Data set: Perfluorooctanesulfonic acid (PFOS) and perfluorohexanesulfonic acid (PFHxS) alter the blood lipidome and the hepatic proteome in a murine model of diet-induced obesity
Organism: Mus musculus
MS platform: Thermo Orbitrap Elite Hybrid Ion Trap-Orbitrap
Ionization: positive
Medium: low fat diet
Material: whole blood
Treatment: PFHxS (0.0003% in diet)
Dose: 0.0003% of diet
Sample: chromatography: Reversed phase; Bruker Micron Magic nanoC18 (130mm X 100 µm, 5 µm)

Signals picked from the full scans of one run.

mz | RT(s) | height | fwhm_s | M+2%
644.360 | 1538 | 6.6e4 | 18 | -
652.874 | 1538 | 4.1e4 | 18 | -
655.352 | 1538 | 2.1e4 | 18 | -
677.365 | 1549 | 1.5e4 | 17 | -
655.383 | 1551 | 1.3e5 | 17 | -
663.896 | 1551 | 8.7e4 | 16 | -
666.373 | 1551 | 4.4e4 | 16 | -
674.887 | 1551 | 2.7e4 | 17 | -
672.409 | 1552 | 2.4e4 | 17 | -
677.396 | 1566 | 1.0e5 | 16 | -
685.909 | 1566 | 6.7e4 | 14 | -
688.386 | 1566 | 2.9e4 | 14 | -
694.422 | 1566 | 2.2e4 | 13 | -
696.900 | 1566 | 2.0e4 | 16 | -
699.409 | 1578 | 6.7e4 | 14 | -
707.922 | 1578 | 4.1e4 | 16 | -
710.400 | 1578 | 2.0e4 | 14 | -
721.422 | 1591 | 3.7e4 | 13 | -
729.935 | 1593 | 2.6e4 | 12 | -
743.435 | 1603 | 2.0e4 | 16 | -
610.184 | 2013 | 1.9e4 | 91 | 25
503.107 | 2016 | 2.4e4 | 98 | 28
688.939 | 2020 | 1.4e4 | 86 | -
467.102 | 2031 | 5.5e4 | 56 | 17
393.298 | 2032 | 1.4e4 | 45 | -
360.028 | 2035 | 1.9e4 | 136 | -
377.263 | 2037 | 1.4e5 | 22 | -
361.025 | 2037 | 1.6e4 | 137 | -
389.251 | 2043 | 1.6e4 | 13 | -
437.193 | 2046 | 1.6e4 | 79 | -
441.152 | 2050 | 5.4e4 | 13 | -
536.165 | 2053 | 2.2e4 | 112 | -
445.120 | 2056 | 7.4e4 | 42 | 13
519.139 | 2056 | 1.9e4 | 102 | -
463.131 | 2056 | 1.8e4 | 15 | -
554.175 | 2056 | 1.4e4 | 41 | 23
377.263 | 2058 | 1.8e5 | 22 | -
531.129 | 2065 | 1.9e4 | 14 | -
427.186 | 2072 | 2.3e5 | 62 | 2
449.167 | 2072 | 1.5e4 | 36 | -
